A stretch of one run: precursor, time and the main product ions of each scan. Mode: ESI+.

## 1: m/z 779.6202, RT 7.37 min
[294.3152,4]
[307.3002,4]
[387.2894,100]
[388.2931,99]
[392.2924,48]
[393.2957,35]
[510.2972,5]
[511.3004,7]
[637.5554,8]
[638.5579,47]
[761.5663,6]
[777.1147,4]

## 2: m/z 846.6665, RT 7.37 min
[184.0733,10]
[779.5771,4]
[788.6150,100]
[846.6673,21]

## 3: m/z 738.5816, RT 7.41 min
[299.2594,9]
[311.2344,8]
[313.2739,100]
[378.2787,7]
[385.2731,18]
[549.5251,6]
[613.5685,15]
[623.5020,20]
[624.5980,31]
[641.5093,23]
[641.5397,6]
[658.5394,79]
[690.5269,26]
[695.4963,12]

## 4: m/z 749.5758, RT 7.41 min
[605.5498,100]
[608.5577,7]
[746.5707,22]
[749.5728,12]

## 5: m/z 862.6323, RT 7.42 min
[184.0732,17]
[605.5486,10]
[677.5469,8]
[746.5688,3]
[749.5735,3]
[760.5833,15]
[775.5245,6]
[818.5769,100]
[862.6323,77]

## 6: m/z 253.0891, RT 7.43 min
[59.0637,36]
[116.9684,31]
[195.0361,100]
[253.0890,7]

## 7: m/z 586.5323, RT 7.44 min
[285.2424,11]
[311.2572,32]
[312.2630,3]
[313.2734,44]
[314.2773,4]
[339.2907,11]
[549.4869,100]
[551.4930,14]
[567.4932,4]
[584.5235,19]
[586.5327,6]

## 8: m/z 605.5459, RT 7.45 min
[285.2416,8]
[311.2596,22]
[312.2631,7]
[313.2729,36]
[314.2785,8]
[315.2780,4]
[339.2919,9]
[549.4862,85]
[549.5491,7]
[551.4922,25]
[567.4949,4]
[584.5241,22]
[586.5303,10]
[605.5494,100]

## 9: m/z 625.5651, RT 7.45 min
[59.0633,74]
[60.0676,6]
[264.2657,5]
[311.2557,13]
[313.2742,14]
[327.2538,5]
[379.2850,8]
[380.2881,9]
[548.4732,5]
[549.4878,54]
[549.5448,10]
[551.4944,16]
[584.5263,12]
[605.5468,100]

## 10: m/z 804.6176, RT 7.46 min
[184.0727,17]
[385.2732,12]
[392.2906,9]
[413.3027,10]
[605.5468,6]
[663.5701,4]
[733.5102,4]
[734.5736,11]
[746.5795,9]
[776.5300,4]
[776.6136,100]

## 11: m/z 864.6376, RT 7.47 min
[184.0726,19]
[385.2711,3]
[392.2899,2]
[413.3054,4]
[605.5491,4]
[621.4828,2]
[663.5691,1]
[734.5668,2]
[746.5832,3]
[776.6086,25]
[804.5190,4]
[804.6142,40]
[806.5715,4]
[864.6451,100]

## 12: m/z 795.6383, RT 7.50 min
[184.0728,24]
[612.5659,7]
[632.5670,28]
[654.5529,11]
[736.5620,12]
[773.5852,11]
[773.6513,100]

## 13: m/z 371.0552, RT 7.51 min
[116.9678,14]
[152.9889,4]
[159.0141,5]
[184.8544,11]
[192.8946,4]
[195.0347,100]
[268.9493,9]
[295.0026,5]
[310.9995,11]
[329.0055,18]
[353.0413,4]
[371.0538,70]

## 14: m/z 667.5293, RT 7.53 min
[283.2608,9]
[295.2457,3]
[311.2349,4]
[311.2961,6]
[313.2719,22]
[337.2745,5]
[339.2893,15]
[387.2880,6]
[575.5029,23]
[625.5226,5]
[638.6093,77]
[643.5293,100]
[667.5238,75]

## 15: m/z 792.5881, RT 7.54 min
[184.0730,9]
[387.2888,17]
[406.3073,7]
[631.5647,60]
[651.5347,25]
[734.5742,2]
[742.5781,2]
[754.5712,11]
[772.5926,55]
[792.5856,100]

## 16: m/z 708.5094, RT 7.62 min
[257.2480,3]
[294.3170,8]
[307.3015,4]
[313.2741,100]
[392.2932,46]
[495.2628,10]
[551.3268,13]
[563.5418,17]
[607.3887,18]
[663.4525,47]
[685.4318,3]
[704.5585,93]
[708.5103,76]

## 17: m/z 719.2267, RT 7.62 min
[313.2737,30]
[392.2949,14]
[439.1975,6]
[495.2644,20]
[551.3279,26]
[563.5439,9]
[575.5192,3]
[607.3895,33]
[663.4496,67]
[685.4336,4]
[704.5590,47]
[708.5075,100]

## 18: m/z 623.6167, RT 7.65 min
[59.0633,18]
[265.2724,3]
[266.2807,3]
[281.2975,2]
[284.2935,6]
[401.3331,3]
[429.3716,54]
[532.5443,3]
[533.5167,2]
[550.5517,15]
[565.5701,6]
[568.5665,26]
[605.5933,6]
[623.6180,100]

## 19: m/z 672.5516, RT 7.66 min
[293.2237,4]
[311.2360,4]
[327.2886,48]
[385.2732,8]
[429.3730,21]
[550.5574,7]
[565.5595,4]
[568.5594,10]
[605.5980,5]
[623.4941,4]
[623.6183,100]
[637.5142,5]
[655.5237,10]
[672.5529,52]

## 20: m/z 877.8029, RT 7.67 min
[379.2835,16]
[381.2990,12]
[576.5049,5]
[577.5186,16]
[578.5187,28]
[580.5369,6]
[603.5403,11]
[604.5339,23]
[623.4989,6]
[623.6150,11]
[672.5538,14]
[683.5193,7]
[700.5471,100]
[877.8006,91]

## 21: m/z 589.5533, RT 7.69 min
[135.1166,2]
[149.1340,2]
[252.2692,2]
[264.2704,24]
[265.2534,3]
[282.2783,3]
[292.3003,1]
[307.2989,15]
[339.2888,25]
[544.5493,4]
[562.5549,40]
[571.5368,2]
[587.6916,2]
[589.5522,100]

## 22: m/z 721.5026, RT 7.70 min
[59.0633,7]
[339.2888,6]
[379.2807,2]
[380.2873,3]
[387.2882,3]
[602.5203,5]
[637.5553,3]
[641.5111,15]
[651.5434,5]
[660.5206,2]
[669.5397,6]
[677.5503,11]
[686.5696,11]
[721.5062,100]

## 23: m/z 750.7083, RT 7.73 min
[184.0732,37]
[264.2682,39]
[563.5004,14]
[602.5189,10]
[602.5798,13]
[603.5240,26]
[620.5276,11]
[620.5978,46]
[628.6049,26]
[638.5455,28]
[638.6107,17]
[646.5494,18]
[646.6084,100]
[750.7045,26]

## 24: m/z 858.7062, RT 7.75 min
[184.0735,10]
[195.0357,5]
[264.2709,14]
[616.6036,7]
[628.6063,32]
[646.6138,35]
[685.6028,15]
[782.6572,6]
[800.6372,7]
[808.6638,84]
[813.6827,26]
[822.6406,95]
[826.6529,100]
[858.7098,82]

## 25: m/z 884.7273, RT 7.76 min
[628.6001,13]
[646.6154,13]
[685.6006,9]
[800.6311,11]
[808.6656,37]
[813.6767,5]
[813.6993,6]
[822.6429,36]
[826.6530,46]
[858.4734,7]
[858.5642,15]
[858.6402,6]
[858.7118,76]
[884.7264,100]

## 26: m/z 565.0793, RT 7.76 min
[195.0351,36]
[268.9500,5]
[310.9986,5]
[329.0069,14]
[371.0531,100]
[565.0813,7]

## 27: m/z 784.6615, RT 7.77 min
[184.0736,77]
[185.0789,4]
[195.0364,28]
[264.2686,7]
[268.9476,4]
[310.9960,9]
[329.0086,15]
[371.0534,100]
[565.0848,7]
[604.6006,8]
[643.5927,15]
[766.6550,13]
[782.1035,6]

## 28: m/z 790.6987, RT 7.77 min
[184.0740,100]
[185.0764,6]
[186.0782,3]
[787.6671,55]

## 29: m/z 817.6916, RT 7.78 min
[184.0732,24]
[185.0763,5]
[186.0783,3]
[626.5811,24]
[750.5753,40]
[759.5717,10]
[790.6295,11]
[809.5835,5]
[809.6498,100]

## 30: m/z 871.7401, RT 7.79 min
[184.0735,14]
[652.5989,36]
[776.5912,47]
[813.6826,85]
[835.6652,100]

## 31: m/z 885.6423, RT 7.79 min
[184.0733,10]
[652.5959,4]
[776.5919,9]
[813.6835,100]
[835.6663,20]
[871.7199,26]
[885.6382,63]

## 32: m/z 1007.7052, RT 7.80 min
[184.0734,13]
[813.6815,100]
[835.6681,8]
[871.6746,4]
[871.7284,4]
[885.6306,70]
[885.7269,28]

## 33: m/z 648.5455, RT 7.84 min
[195.0355,3]
[252.2682,4]
[264.2687,41]
[282.2789,6]
[327.2892,4]
[371.0529,8]
[612.6052,10]
[630.6156,100]

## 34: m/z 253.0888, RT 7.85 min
[59.0642,42]
[116.9689,38]
[134.9780,4]
[195.0366,100]
[217.0192,7]
[253.0895,9]

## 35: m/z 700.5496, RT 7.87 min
[297.2585,5]
[311.2356,6]
[313.2737,47]
[315.2711,10]
[339.2899,7]
[355.2852,33]
[385.2738,9]
[389.3042,26]
[427.2838,10]
[589.5223,7]
[627.5345,30]
[645.5429,56]
[662.5678,66]
[700.5472,100]

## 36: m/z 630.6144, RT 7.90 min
[264.2696,19]
[282.2804,5]
[353.2676,58]
[355.2855,43]
[381.3015,20]
[383.3168,14]
[409.3328,5]
[521.4561,43]
[549.4850,29]
[577.5226,13]
[591.4904,4]
[595.5309,8]
[626.5333,100]
[630.6139,51]

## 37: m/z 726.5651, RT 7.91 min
[264.2679,9]
[265.2722,4]
[353.2680,5]
[355.2838,6]
[381.2990,34]
[455.3141,7]
[521.4540,8]
[549.4885,8]
[621.4875,5]
[626.5358,19]
[630.6176,17]
[631.4883,78]
[631.6190,12]
[726.5649,100]

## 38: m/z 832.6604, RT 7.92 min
[184.0735,12]
[798.6688,3]
[816.6553,49]
[832.6578,100]

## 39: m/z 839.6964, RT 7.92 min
[184.0731,15]
[656.5631,4]
[780.5557,7]
[816.6415,15]
[832.5591,4]
[832.6591,100]

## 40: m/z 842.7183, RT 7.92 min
[184.0733,29]
[656.5739,3]
[780.5645,6]
[780.6016,3]
[784.5825,5]
[824.6849,3]
[832.6617,31]
[839.6764,100]

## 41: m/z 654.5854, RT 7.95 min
[59.0632,21]
[313.2735,10]
[339.2886,15]
[355.2806,8]
[380.2861,8]
[381.2946,18]
[382.3011,29]
[383.3057,24]
[387.2880,20]
[549.4785,19]
[577.5151,45]
[627.5288,8]
[636.6168,12]
[644.5292,100]

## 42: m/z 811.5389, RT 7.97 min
[184.0729,25]
[217.0177,19]
[262.2528,13]
[263.2562,7]
[613.6099,10]
[617.5092,48]
[628.5962,10]
[630.6186,8]
[631.6205,35]
[659.5954,27]
[702.5663,8]
[752.5890,30]
[793.6736,100]
[800.6234,52]

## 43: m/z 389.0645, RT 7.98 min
[116.9684,14]
[195.0361,100]
[339.2898,29]
[371.0536,20]
[389.0645,5]

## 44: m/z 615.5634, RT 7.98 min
[264.2678,49]
[282.2808,6]
[313.2722,8]
[314.2757,9]
[315.2786,8]
[337.2710,7]
[340.2939,9]
[341.2953,10]
[342.2981,6]
[558.5577,6]
[576.5690,100]
[580.5237,44]
[594.5781,12]
[615.5606,22]

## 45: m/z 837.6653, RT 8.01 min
[184.0736,99]
[217.0172,6]
[643.5248,17]
[654.6121,4]
[778.6024,8]
[783.6675,7]
[801.6849,97]
[837.6708,100]

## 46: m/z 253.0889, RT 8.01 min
[59.0637,41]
[116.9683,40]
[134.9783,4]
[195.0362,100]
[253.0886,7]

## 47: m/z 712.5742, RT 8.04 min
[239.0934,3]
[341.0203,7]
[355.0684,13]
[359.0290,17]
[429.0873,26]
[439.3406,4]
[684.2006,100]

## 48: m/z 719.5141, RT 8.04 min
[59.0636,19]
[319.1937,14]
[321.2103,24]
[339.2211,14]
[355.0720,7]
[359.0285,13]
[367.3209,9]
[429.0880,21]
[439.3394,17]
[551.5016,14]
[659.4913,53]
[684.2019,100]
[712.6057,32]
[719.5090,72]

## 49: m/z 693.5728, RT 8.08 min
[263.2377,7]
[379.2835,44]
[381.2995,69]
[407.3147,51]
[573.4844,61]
[601.5178,33]
[661.5383,9]
[667.5292,6]
[678.5652,100]

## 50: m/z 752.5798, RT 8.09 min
[343.1912,8]
[361.2734,6]
[381.3080,5]
[392.2938,5]
[399.2159,5]
[407.3109,9]
[573.4930,6]
[611.5424,5]
[667.5189,4]
[678.5683,16]
[683.4953,8]
[693.5399,100]
[743.5179,11]
[743.5893,27]

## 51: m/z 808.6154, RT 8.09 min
[184.0723,29]
[361.2744,12]
[389.3057,9]
[392.2914,37]
[407.3131,8]
[417.3369,72]
[625.5153,10]
[667.5993,23]
[678.5667,11]
[693.5414,59]
[743.5126,7]
[743.5753,25]
[749.5121,16]
[752.5713,100]

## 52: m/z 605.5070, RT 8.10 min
[217.0174,12]
[285.2766,3]
[337.2718,44]
[341.3054,100]
[411.0475,7]
[587.5380,7]

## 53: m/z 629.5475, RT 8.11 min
[250.2538,2]
[262.2526,23]
[263.2557,5]
[264.2684,21]
[265.2707,5]
[280.2641,3]
[282.2764,3]
[341.3051,4]
[593.5487,2]
[605.5282,30]
[610.5933,8]
[611.5426,2]
[611.5895,4]
[629.5507,100]

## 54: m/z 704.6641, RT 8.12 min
[59.0635,8]
[367.3220,3]
[629.5471,11]
[650.6391,3]
[664.5840,7]
[668.5338,13]
[668.5945,31]
[668.6481,8]
[683.5196,100]
[704.6641,43]

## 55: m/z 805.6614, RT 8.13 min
[184.0723,6]
[264.2670,19]
[597.4792,4]
[600.6090,8]
[618.6163,4]
[668.5926,4]
[683.5181,15]
[704.5746,4]
[704.6633,9]
[721.4746,5]
[780.5542,30]
[780.6691,100]
[805.6661,44]

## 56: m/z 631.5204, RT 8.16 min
[195.0367,8]
[264.2686,57]
[265.2723,40]
[310.9958,2]
[329.0062,6]
[353.0437,2]
[371.0536,41]
[384.3882,2]
[385.3857,2]
[565.0845,4]
[565.5173,44]
[629.6242,2]
[631.5280,100]

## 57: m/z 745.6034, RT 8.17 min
[59.0634,12]
[184.0731,4]
[264.2682,9]
[265.2720,7]
[604.5356,16]
[630.6216,2]
[631.5269,37]
[631.6198,50]
[745.6035,100]

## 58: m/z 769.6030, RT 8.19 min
[59.0635,6]
[313.2752,7]
[325.2732,7]
[327.2895,31]
[339.2892,31]
[341.3045,9]
[353.3050,8]
[577.5157,6]
[591.5333,100]
[593.5969,11]
[609.5501,7]
[626.5711,28]
[628.5366,16]

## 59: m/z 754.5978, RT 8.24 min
[264.2689,4]
[369.3014,5]
[407.3178,8]
[435.3449,4]
[561.4907,6]
[621.4865,4]
[630.6097,5]
[648.6273,24]
[666.5668,21]
[666.6343,12]
[709.5361,100]
[737.5663,4]
[754.5938,71]

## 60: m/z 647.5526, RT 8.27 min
[239.2353,5]
[341.3079,4]
[355.2846,100]
[383.3159,22]
[523.4711,27]
[551.5025,30]
[628.5496,75]
[647.5609,10]

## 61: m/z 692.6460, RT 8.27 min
[355.2855,90]
[383.3172,18]
[395.3149,18]
[421.3300,14]
[523.4739,46]
[551.5050,43]
[573.4866,15]
[628.5497,100]
[629.5510,18]
[647.5542,14]
[647.5760,13]
[655.5717,13]
[673.5665,12]
[690.6071,23]

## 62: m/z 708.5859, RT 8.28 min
[355.2847,74]
[383.3123,29]
[395.3188,31]
[421.3310,24]
[523.4783,40]
[551.5031,38]
[587.5103,17]
[628.5443,96]
[629.5536,20]
[673.5768,22]
[674.6467,23]
[692.5818,100]
[692.6678,51]
[708.5891,27]

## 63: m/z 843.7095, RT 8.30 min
[184.0731,29]
[841.7164,100]
[843.7174,78]

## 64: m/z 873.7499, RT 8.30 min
[184.0733,19]
[576.5052,4]
[797.6965,6]
[815.7010,100]
[841.7178,10]
[843.6597,3]
[843.7160,22]
[873.7620,74]

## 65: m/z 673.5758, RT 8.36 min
[284.2943,9]
[315.2682,8]
[341.3048,7]
[355.2825,8]
[381.2992,26]
[383.3159,13]
[389.3002,7]
[549.4869,35]
[577.5215,11]
[632.6337,8]
[650.6436,100]
[654.5687,9]
[668.6527,94]
[673.5715,72]

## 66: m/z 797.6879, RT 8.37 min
[184.0727,5]
[217.0158,4]
[383.3155,16]
[455.3148,7]
[603.5377,5]
[623.5040,9]
[628.5363,10]
[695.5619,6]
[695.5986,5]
[711.5533,4]
[728.5800,50]
[733.5364,88]
[769.6021,70]
[797.6809,100]

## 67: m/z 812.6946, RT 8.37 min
[264.2683,20]
[614.6216,12]
[632.6310,42]
[650.6403,7]
[728.5786,3]
[733.5350,4]
[794.6840,100]
[797.6194,4]
[797.6876,8]
[812.6930,60]

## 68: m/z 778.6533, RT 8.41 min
[265.2507,6]
[381.2999,84]
[383.3131,11]
[407.3138,10]
[409.3315,52]
[435.3463,6]
[547.4745,11]
[575.5027,59]
[603.5328,21]
[680.5826,100]

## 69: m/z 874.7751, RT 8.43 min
[184.0732,13]
[575.5037,24]
[577.5179,19]
[601.5184,24]
[689.6418,22]
[816.7058,8]
[818.6373,6]
[818.7143,84]
[857.7542,4]
[874.7830,100]

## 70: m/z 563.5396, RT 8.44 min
[217.0174,100]
[339.2905,32]
[411.0447,19]
[563.5412,33]

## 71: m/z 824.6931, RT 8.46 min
[184.0729,17]
[264.2676,6]
[573.4799,6]
[601.5126,4]
[644.6307,13]
[661.6075,34]
[662.6360,5]
[670.6085,34]
[706.5958,21]
[706.6782,57]
[802.5195,5]
[802.5964,7]
[802.6647,90]
[824.6937,100]

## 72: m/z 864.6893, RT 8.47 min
[184.0730,3]
[264.2697,4]
[644.6328,10]
[661.6080,11]
[662.6437,3]
[670.6070,46]
[706.5905,4]
[706.6801,20]
[765.5963,4]
[802.6435,18]
[802.6847,18]
[806.5692,4]
[824.6853,81]
[864.6868,100]

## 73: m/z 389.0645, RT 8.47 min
[116.9684,15]
[195.0359,100]
[371.0538,21]
[389.0644,5]

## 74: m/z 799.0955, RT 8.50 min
[59.0636,10]
[197.0803,5]
[217.0177,15]
[411.0454,28]
[494.3957,3]
[605.0724,10]
[652.5343,5]
[685.5370,47]
[729.5587,5]
[793.6129,100]
[799.1049,5]

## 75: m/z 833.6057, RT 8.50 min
[184.0733,31]
[829.7155,100]
[833.6035,50]

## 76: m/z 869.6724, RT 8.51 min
[59.0641,4]
[668.6266,15]
[729.5580,3]
[792.6258,25]
[793.6119,14]
[829.7187,8]
[833.6064,11]
[851.7003,89]
[869.6786,100]

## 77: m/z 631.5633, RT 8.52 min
[262.2526,45]
[263.2554,36]
[264.2687,18]
[265.2720,14]
[280.2648,8]
[313.2722,9]
[355.3238,10]
[407.3145,16]
[575.5020,100]
[593.5496,30]
[601.6097,7]
[613.6082,18]
[628.5398,11]
[628.5874,7]

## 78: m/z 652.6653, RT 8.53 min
[262.2531,20]
[263.2564,14]
[264.2686,7]
[265.2707,5]
[575.5038,17]
[593.5506,5]
[613.6054,6]
[631.5530,16]
[631.6191,100]
[634.6486,9]

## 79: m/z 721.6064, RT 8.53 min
[59.0635,25]
[262.2525,4]
[263.2551,3]
[264.2701,2]
[284.2926,2]
[575.5057,6]
[613.6047,3]
[628.5830,1]
[631.5744,16]
[631.6152,33]
[634.6520,8]
[652.5361,3]
[652.6544,8]
[721.6085,100]

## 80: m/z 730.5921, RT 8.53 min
[339.2895,3]
[383.3160,7]
[409.3310,16]
[431.3143,3]
[457.3294,8]
[625.5214,8]
[631.5637,7]
[631.6174,17]
[634.6484,5]
[652.6556,5]
[713.5677,5]
[721.5028,10]
[721.6074,91]
[730.5954,100]

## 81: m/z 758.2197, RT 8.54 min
[221.0833,3]
[281.0503,11]
[299.0612,5]
[341.0172,5]
[355.0693,5]
[409.3312,2]
[415.0360,4]
[429.0876,7]
[435.3451,4]
[503.1052,12]
[721.6026,3]
[730.5952,6]
[756.6128,20]
[758.2192,100]

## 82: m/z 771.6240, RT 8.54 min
[281.0507,7]
[299.0604,17]
[341.0166,6]
[355.0709,7]
[359.0286,9]
[415.0380,9]
[429.0879,10]
[503.1086,15]
[756.6109,9]
[758.2204,100]
[758.5677,7]
[771.6180,19]

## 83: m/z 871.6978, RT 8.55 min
[184.0728,14]
[758.2211,5]
[795.6207,3]
[844.6772,69]
[871.6946,100]

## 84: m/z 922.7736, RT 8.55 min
[184.0730,5]
[837.6758,10]
[844.6782,15]
[871.6944,100]
[922.7681,53]

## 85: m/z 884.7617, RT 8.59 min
[195.0350,4]
[264.2679,7]
[563.4689,2]
[599.5033,2]
[623.4980,2]
[628.6351,5]
[646.6470,17]
[664.6617,2]
[711.5529,11]
[808.6993,42]
[826.5748,3]
[826.7075,45]
[849.6931,7]
[884.7531,100]

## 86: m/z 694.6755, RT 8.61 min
[59.0637,10]
[395.3153,36]
[397.3315,30]
[407.3156,29]
[409.3307,16]
[423.3471,18]
[563.5033,17]
[575.5043,21]
[579.5337,65]
[589.5168,31]
[668.5798,47]
[668.6497,13]
[676.6594,21]
[694.6780,100]

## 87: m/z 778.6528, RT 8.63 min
[383.3161,6]
[387.2873,4]
[405.3010,8]
[407.3157,19]
[409.3295,18]
[411.3456,9]
[433.3294,7]
[573.4874,6]
[575.5016,70]
[601.5177,41]
[689.5754,6]
[706.5932,100]
[743.6177,9]
[778.6501,62]

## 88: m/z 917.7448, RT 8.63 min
[59.0637,3]
[387.2879,1]
[575.5023,27]
[601.5233,3]
[637.5443,1]
[706.5939,6]
[734.6064,1]
[743.6159,2]
[761.6321,1]
[778.5680,7]
[778.6050,5]
[778.6519,21]
[882.5759,1]
[917.7454,100]

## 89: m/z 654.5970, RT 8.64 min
[339.2890,47]
[341.3069,8]
[353.3069,6]
[355.3206,40]
[381.2998,9]
[383.3098,5]
[549.4858,5]
[619.5625,100]
[637.5909,3]
[654.5957,57]

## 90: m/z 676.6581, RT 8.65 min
[252.2676,4]
[264.2687,23]
[339.2885,21]
[341.3063,5]
[353.3044,4]
[355.3197,25]
[549.4846,6]
[616.1754,19]
[619.5613,61]
[646.6472,6]
[654.4840,4]
[654.5930,38]
[658.6444,23]
[676.6556,100]

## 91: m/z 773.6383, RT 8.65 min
[59.0635,10]
[184.0723,3]
[264.2683,11]
[339.2899,4]
[355.3224,4]
[616.1755,12]
[619.5588,14]
[646.6496,4]
[654.5660,3]
[654.5934,3]
[658.6478,14]
[676.5875,5]
[676.6595,49]
[773.6320,100]

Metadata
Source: Rattus norvegicus
Preparation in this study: Lipid extraction from supraspinatus muscle.
Time: 60 days after surgery
Setting: left shoulder
Health: rotator cuff tear
Material: supraspinatus muscle
Dataset: Metabolomics Workbench ST000666 - GNPS - Rat Rotator Cuff Lipidomics
